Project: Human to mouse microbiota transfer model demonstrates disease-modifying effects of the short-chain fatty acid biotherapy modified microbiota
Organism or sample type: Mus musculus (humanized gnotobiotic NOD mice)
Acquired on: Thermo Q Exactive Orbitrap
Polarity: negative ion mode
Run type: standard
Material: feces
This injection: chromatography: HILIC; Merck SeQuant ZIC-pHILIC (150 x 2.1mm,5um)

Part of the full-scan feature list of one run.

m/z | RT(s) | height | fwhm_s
132.0566 | 18 | 1.1e5 | 6
163.0623 | 18 | 6.9e4 | 7
133.0519 | 18 | 3.8e4 | 11
107.0362 | 19 | 1.3e5 | 7
121.0519 | 19 | 4.7e4 | 10
138.0671 | 19 | 4.3e4 | 16
122.0359 | 36 | 2.2e5 | 4
134.0359 | 36 | 2.1e5 | 4
145.0517 | 36 | 1.9e5 | 4
120.0566 | 36 | 1.7e5 | 4
133.0518 | 36 | 1.7e5 | 4
124.0515 | 36 | 1.6e5 | 4
150.0671 | 36 | 1.6e5 | 4
175.0623 | 36 | 1.5e5 | 5
131.0358 | 36 | 1.4e5 | 4
171.0668 | 36 | 1.3e5 | 4
159.0669 | 36 | 1.2e5 | 4
123.0563 | 36 | 1.2e5 | 4
162.0672 | 36 | 9.7e4 | 5
118.0410 | 36 | 9.3e4 | 7
125.0355 | 36 | 8.5e4 | 9
138.0672 | 36 | 8.3e4 | 4
130.0409 | 36 | 8.2e4 | 7
173.0829 | 36 | 7.9e4 | 6
134.8945 | 36 | 7.8e4 | 4
186.0781 | 36 | 7.7e4 | 4
187.0618 | 36 | 7.4e4 | 4
121.0406 | 36 | 7.3e4 | 4
97.0406 | 36 | 6.6e4 | 5
110.0358 | 36 | 6.5e4 | 4
95.0249 | 36 | 6.1e4 | 4
105.0457 | 36 | 5.8e4 | 6
127.0512 | 36 | 5.6e4 | 8
111.0198 | 36 | 5.6e4 | 4
201.0774 | 36 | 5.5e4 | 4
113.0355 | 36 | 5.4e4 | 4
172.0625 | 36 | 5.4e4 | 7
173.0462 | 36 | 5.2e4 | 4
138.0307 | 36 | 5.2e4 | 6
172.9577 | 36 | 4.2e4 | 5
